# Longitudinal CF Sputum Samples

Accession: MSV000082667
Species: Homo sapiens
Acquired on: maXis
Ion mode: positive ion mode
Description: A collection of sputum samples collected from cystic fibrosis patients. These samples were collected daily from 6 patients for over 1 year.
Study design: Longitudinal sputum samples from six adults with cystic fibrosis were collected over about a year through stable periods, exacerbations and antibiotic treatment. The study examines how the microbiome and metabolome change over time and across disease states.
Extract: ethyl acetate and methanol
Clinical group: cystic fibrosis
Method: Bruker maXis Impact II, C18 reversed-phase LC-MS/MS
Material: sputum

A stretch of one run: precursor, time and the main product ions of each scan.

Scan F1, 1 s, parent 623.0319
m/z        Height
=====================
125.990    0.056
289.942    0.057
331.951    0.145
351.956    0.096
393.976    0.098
413.979    0.173
415.969    0.064
455.986    0.130
457.986    0.068
475.992    0.229
477.987    0.231
478.987    0.067
540.004    0.568
541.013    0.141
558.019    0.186
623.031    1.000

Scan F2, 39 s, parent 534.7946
m/z        Height
=====================
110.078    0.074
126.052    0.122
127.087    0.667
129.100    0.106
155.083    1.000
167.115    0.082
187.106    0.084
195.116    0.165
213.087    0.074
217.083    0.094
244.129    0.177
252.133    0.531
253.138    0.114
255.055    0.344
283.178    0.084
308.197    0.075
349.185    0.255
360.704    0.161
369.020    0.072
373.221    0.068
380.226    0.120
409.230    0.329
457.759    0.456
458.256    0.238
458.761    0.071
477.274    0.168
506.274    0.074
534.793    0.435

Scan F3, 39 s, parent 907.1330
m/z        Height
=====================
255.054    1.000
256.057    0.100
356.103    0.165
374.112    0.960
375.115    0.159
376.109    0.058
747.215    0.047

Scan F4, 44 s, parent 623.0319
m/z        Height
=====================
125.991    0.104
334.931    0.059
393.971    0.108
413.977    0.065
415.976    0.087
455.989    0.135
475.993    0.186
477.991    0.228
540.008    0.649
541.011    0.068
558.024    0.202
623.034    1.000

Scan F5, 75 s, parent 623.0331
m/z        Height
=====================
250.910    0.033
289.940    0.053
292.916    0.044
329.956    0.113
331.954    0.077
332.949    0.052
333.951    0.049
351.961    0.083
352.934    0.041
353.954    0.100
371.971    0.033
391.975    0.036
393.976    0.247
395.961    0.049
413.976    0.077
415.972    0.135
431.991    0.042
434.966    0.056
455.990    0.166
457.981    0.062
475.989    0.167
477.988    0.392
540.006    0.789
541.002    0.064
558.014    0.226
559.011    0.063
623.032    1.000

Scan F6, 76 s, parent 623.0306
m/z        Height
=====================
191.962    0.044
228.975    0.057
271.935    0.075
287.952    0.043
290.002    0.044
291.934    0.055
311.946    0.072
331.951    0.043
351.967    0.052
353.954    0.072
393.973    0.160
395.977    0.063
413.975    0.131
415.977    0.114
455.985    0.101
457.986    0.056
475.997    0.192
477.986    0.220
540.006    1.000
541.011    0.099
558.013    0.233
558.064    0.042
559.025    0.043
623.034    0.962

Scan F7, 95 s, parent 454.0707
m/z        Height
=====================
133.973    0.060
143.028    0.055
154.046    0.096
165.017    0.069
166.043    0.153
195.028    0.059
211.070    0.051
221.029    0.050
229.923    0.066
245.046    0.067
249.068    0.060
253.068    0.063
255.057    1.000
256.060    0.053
257.052    0.080
270.065    0.191
271.064    0.101
286.933    0.106
292.789    0.068
341.136    0.081
364.772    0.125
394.314    0.047

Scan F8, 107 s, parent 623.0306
m/z        Height
=====================
270.000    0.047
289.942    0.103
290.926    0.087
291.939    0.108
308.934    0.043
331.955    0.135
351.957    0.055
352.944    0.051
393.971    0.150
395.969    0.045
411.978    0.079
413.973    0.127
415.975    0.241
433.983    0.044
435.971    0.061
436.026    0.044
439.798    0.045
455.981    0.199
456.988    0.057
458.002    0.057
475.993    0.190
477.993    0.317
478.991    0.067
540.008    0.714
541.005    0.124
558.019    0.330
559.023    0.063
623.032    1.000

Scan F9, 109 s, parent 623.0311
m/z        Height
=====================
209.938    0.061
227.925    0.097
245.941    0.087
247.932    0.074
269.941    0.096
270.977    0.061
287.947    0.076
290.016    0.070
290.931    0.147
292.935    0.097
310.988    0.062
331.954    0.120
351.958    0.083
353.959    0.143
373.973    0.153
393.971    0.197
394.966    0.060
395.962    0.095
413.972    0.173
414.975    0.064
415.975    0.123
455.987    0.193
475.987    0.139
477.991    0.458
540.005    0.850
541.012    0.156
558.008    0.463
623.035    1.000

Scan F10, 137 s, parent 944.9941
m/z        Height
=====================
233.012    0.471
285.091    0.392
413.034    0.554
639.697    0.373
681.403    0.289
720.833    0.363
772.234    0.343
773.578    0.294
789.051    0.279
806.213    0.294
807.824    0.304
826.701    0.471
944.998    1.000

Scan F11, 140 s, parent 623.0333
m/z        Height
=====================
123.987    0.043
145.998    0.044
168.005    0.048
171.953    0.045
247.931    0.071
248.989    0.050
269.934    0.054
287.950    0.046
289.944    0.118
291.942    0.088
331.944    0.077
333.955    0.097
349.953    0.067
353.960    0.071
373.953    0.062
393.971    0.248
413.973    0.105
414.973    0.049
415.976    0.113
416.959    0.049
455.987    0.241
477.993    0.348
478.992    0.045
540.004    0.910
541.008    0.071
558.021    0.335
559.014    0.063
623.034    1.000

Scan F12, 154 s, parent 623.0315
m/z        Height
=====================
157.095    0.112
158.103    0.059
186.973    0.051
226.117    0.053
227.146    0.055
245.935    0.056
266.144    0.062
269.943    0.072
287.942    0.051
331.952    0.084
349.965    0.075
351.955    0.077
393.968    0.165
395.970    0.069
413.975    0.069
415.981    0.098
435.983    0.055
445.239    0.048
455.987    0.146
475.990    0.138
476.998    0.068
477.989    0.297
540.005    0.684
541.008    0.059
558.023    0.185
577.925    0.071
618.656    0.050
623.031    1.000

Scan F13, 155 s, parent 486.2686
m/z        Height
=====================
126.054    0.084
127.087    0.582
129.069    0.114
129.100    0.181
155.083    1.000
167.124    0.084
195.109    0.105
225.149    0.104
237.127    0.081
244.133    0.198
252.135    0.318
252.170    0.089
283.177    0.222
312.679    0.090
334.219    0.076
349.187    0.107
360.702    0.189
373.098    0.079
381.227    0.093
409.227    0.551
409.729    0.111
410.733    0.093
427.667    0.104
454.992    0.075
477.756    0.085
478.283    0.077
478.542    0.085
486.268    0.202

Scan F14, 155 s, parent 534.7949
m/z        Height
=====================
127.086    0.403
129.104    0.056
155.082    1.000
167.117    0.137
195.114    0.078
224.138    0.084
244.127    0.152
252.135    0.309
256.167    0.062
284.196    0.062
312.186    0.058
318.996    0.080
349.180    0.067
361.205    0.078
380.228    0.231
381.228    0.060
409.231    0.195
448.188    0.062
457.759    0.587
458.259    0.276
458.762    0.122
477.274    0.151
487.563    0.057
503.423    0.090
506.260    0.068
526.270    0.078
532.222    0.075
534.790    0.508

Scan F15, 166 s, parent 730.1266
m/z        Height
=====================
127.086    0.165
147.076    0.090
155.080    0.363
185.092    0.081
240.119    0.056
244.129    1.000
252.130    0.194
297.160    0.062
331.160    0.269
349.180    0.076
474.029    0.057
490.188    0.069
496.257    0.072
504.240    0.166
504.595    0.073
537.267    0.060
554.224    0.075
599.987    0.065
603.769    0.058
631.079    0.063
631.276    0.063
655.851    0.066
687.136    0.066
689.372    0.074
696.865    0.069
717.584    0.069
727.025    0.060
730.128    0.072

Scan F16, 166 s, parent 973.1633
m/z        Height
=====================
155.086    0.099
204.114    0.083
254.233    0.096
318.135    0.069
350.117    0.125
423.184    0.068
588.942    0.078
596.677    0.072
686.236    0.067
704.132    0.105
731.288    0.105
758.429    0.066
794.199    0.068
818.772    0.083
875.232    0.072
882.857    0.116
898.161    0.095
899.905    0.083
919.072    0.069
920.437    0.066
921.612    0.078
922.130    0.145
922.798    0.081
928.873    0.090
960.928    0.078
970.121    0.076
970.465    0.090
973.166    1.000

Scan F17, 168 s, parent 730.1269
m/z        Height
=====================
147.076    0.080
155.082    0.182
186.091    0.066
224.139    0.044
244.129    1.000
245.135    0.113
252.134    0.133
253.083    0.055
331.160    0.214
332.158    0.044
349.181    0.061
516.238    0.047
537.950    0.044
550.205    0.055
552.287    0.042
628.758    0.048
670.126    0.041
699.345    0.042
715.126    0.041
725.618    0.060
725.873    0.046
726.625    0.044

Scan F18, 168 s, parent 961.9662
m/z        Height
=====================
244.136    0.079
284.125    0.065
293.100    0.067
311.166    0.074
374.062    0.097
374.111    0.110
451.038    0.095
532.261    0.100
594.298    0.104
644.039    0.082
689.876    0.124
775.409    0.065
795.747    0.076
798.300    0.073
801.414    0.069
811.445    0.075
878.336    0.069
886.498    0.066
899.042    0.138
907.652    0.070
917.235    0.105
927.443    0.065
943.246    0.094
952.938    0.097
958.141    0.066
959.198    0.074
959.975    0.170
961.971    1.000

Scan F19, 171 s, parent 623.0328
m/z        Height
=====================
110.093    0.061
125.073    0.074
129.065    0.084
136.074    0.068
200.140    0.063
201.123    0.107
203.102    0.179
204.969    0.079
230.110    0.072
330.954    0.061
339.141    0.061
340.208    0.064
363.119    0.062
369.328    0.061
378.682    0.076
393.969    0.121
395.739    0.083
415.969    0.121
435.704    0.060
455.980    0.134
477.989    0.225
479.146    0.061
505.921    0.065
523.118    0.063
540.008    0.692
558.019    0.158
620.811    0.066
623.034    1.000

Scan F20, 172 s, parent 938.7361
m/z        Height
=====================
82.023     0.382
138.053    0.449
155.080    0.636
187.128    0.364
204.084    0.565
274.109    0.364
468.182    0.404
475.274    0.516
610.273    0.364
636.344    0.364
664.348    0.382
688.333    0.378
735.667    0.391
766.341    0.480
793.878    0.440
817.398    0.378
830.776    0.378
834.361    0.507
876.884    0.373
880.190    0.476
885.133    0.667
892.728    0.613
894.654    0.427
927.399    0.404
935.461    0.391
935.887    0.413
936.330    0.387
938.726    1.000

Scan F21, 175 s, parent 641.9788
m/z        Height
=====================
203.103    1.000
216.097    0.053
245.080    0.057
252.133    0.079
325.180    0.081
330.190    0.061
357.659    0.063
401.165    0.080
415.201    0.054
428.209    0.052
488.539    0.068
496.163    0.062
508.246    0.088
525.585    0.087
525.915    0.058
531.270    0.063
541.030    0.061
551.521    0.054
568.290    0.078
588.291    0.055
588.885    0.057
596.792    0.053
618.761    0.055
626.304    0.061
633.814    0.093
635.961    0.064
637.919    0.052
640.291    0.064

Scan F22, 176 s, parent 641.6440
m/z        Height
=====================
136.079    0.093
155.079    0.081
203.104    1.000
226.114    0.079
288.143    0.115
401.161    0.085
439.820    0.079
454.229    0.115
459.257    0.103
463.219    0.113
505.266    0.080
511.747    0.106
525.245    0.079
526.729    0.088
530.250    0.100
536.748    0.089
550.287    0.078
562.614    0.079
570.143    0.116
580.803    0.080
582.646    0.089
609.751    0.096
617.826    0.087
625.807    0.100
633.833    0.079
636.585    0.082
638.323    0.092
638.522    0.090

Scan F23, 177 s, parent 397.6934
m/z        Height
=====================
93.045     0.074
103.053    0.043
110.071    1.000
111.073    0.041
112.086    0.059
120.081    0.244
129.103    0.072
194.092    0.061
197.102    0.042
225.098    0.121
231.124    0.271
232.130    0.041
239.113    0.121
240.132    0.073
267.107    0.190
275.126    0.061
277.139    0.074
284.133    0.046
310.152    0.044
321.167    0.126
321.669    0.045
325.165    0.047
378.187    0.057
381.199    0.066
383.691    0.068
384.189    0.122
393.858    0.062
395.202    0.055

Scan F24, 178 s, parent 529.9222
m/z        Height
=====================
110.072    0.441
120.081    0.073
167.084    0.052
231.125    0.101
239.112    0.081
244.134    0.053
263.139    0.202
264.141    0.058
267.109    0.154
302.136    0.057
321.169    0.090
335.159    0.114
350.847    0.050
395.214    0.059
396.203    0.064
436.875    0.079
442.540    0.168
460.729    0.053
473.251    0.049
474.893    0.141
475.232    0.062
481.240    0.061
504.243    0.055
514.252    0.117
517.924    0.061
523.735    0.053
524.259    0.079
529.922    1.000

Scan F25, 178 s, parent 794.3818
m/z        Height
=====================
203.082    0.096
297.154    0.158
319.146    0.105
332.180    0.097
360.661    0.110
476.266    0.107
528.732    0.116
530.246    0.130
530.929    0.126
544.216    0.114
564.784    0.125
567.262    0.141
595.090    0.104
604.630    0.124
613.289    0.096
617.985    0.126
636.706    0.108
660.335    0.096
675.229    0.106
682.635    0.110
688.257    0.112
711.638    0.101
720.803    0.128
735.800    0.106
752.114    0.123
754.396    0.097
792.351    0.175
794.375    1.000

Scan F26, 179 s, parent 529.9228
m/z        Height
=====================
110.070    0.520
120.082    0.128
136.077    0.095
157.137    0.073
207.098    0.078
221.103    0.089
231.122    0.072
239.114    0.141
245.128    0.070
263.140    0.354
265.111    0.084
267.105    0.111
286.140    0.070
300.148    0.130
321.166    0.221
357.134    0.100
380.118    0.070
388.685    0.078
406.190    0.072
427.214    0.140
433.215    0.126
434.682    0.080
465.566    0.078
471.558    0.077
481.240    0.081
514.251    0.080
523.919    0.184
529.923    1.000

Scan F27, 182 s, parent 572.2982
m/z        Height
=====================
102.057    0.171
129.102    0.481
136.075    0.191
183.149    0.183
187.106    0.184
195.076    0.175
199.105    0.183
203.102    0.310
216.145    0.181
223.104    0.169
229.156    0.896
230.113    0.342
231.101    0.250
280.100    0.198
291.144    1.000
292.143    0.528
314.190    0.239
337.159    0.169
373.183    0.168
416.185    0.202
442.241    0.164
456.216    0.279
464.730    0.265
507.768    0.204
521.777    0.214
543.271    0.213
569.304    0.185
572.296    0.271

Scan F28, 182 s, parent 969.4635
m/z        Height
=====================
160.042    0.080
258.110    0.089
293.111    0.094
366.136    0.092
408.224    0.095
437.109    0.090
460.161    0.090
518.191    0.090
529.256    0.170
554.180    0.082
600.308    0.101
623.949    0.100
727.246    0.082
730.712    0.085
732.299    0.087
766.656    0.107
794.367    0.143
843.178    0.112
873.721    0.084
880.227    0.094
888.363    0.091
916.985    0.091
920.958    0.083
933.115    0.086
937.359    0.086
956.923    0.101
966.446    0.200
969.462    1.000

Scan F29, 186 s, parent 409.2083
m/z        Height
=====================
110.070    0.175
120.081    0.313
135.067    0.124
136.076    0.981
160.079    0.130
165.056    0.139
171.078    0.168
188.068    0.432
191.084    0.124
213.086    0.122
215.152    0.113
221.093    0.116
232.103    0.188
233.090    0.263
235.111    0.281
242.182    0.125
250.119    1.000
251.114    0.156
273.138    0.148
292.127    0.119
302.150    0.124
346.656    0.131
353.167    0.113
364.165    0.163
375.150    0.224
385.169    0.146
391.700    0.119
404.481    0.120

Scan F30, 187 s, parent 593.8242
m/z        Height
=====================
118.088    0.210
129.102    0.192
229.118    1.000
241.083    0.124
242.182    0.115
247.126    0.300
357.172    0.134
370.246    0.124
375.188    0.172
392.165    0.128
397.731    0.173
406.236    0.192
406.737    0.291
415.248    0.318
456.770    0.117
461.759    0.205
462.254    0.166
483.327    0.246
512.765    0.146
517.771    0.150
526.774    0.181
528.279    0.166
528.761    0.118
535.287    0.432
535.783    0.201
576.308    0.119
585.305    0.152
593.820    0.611
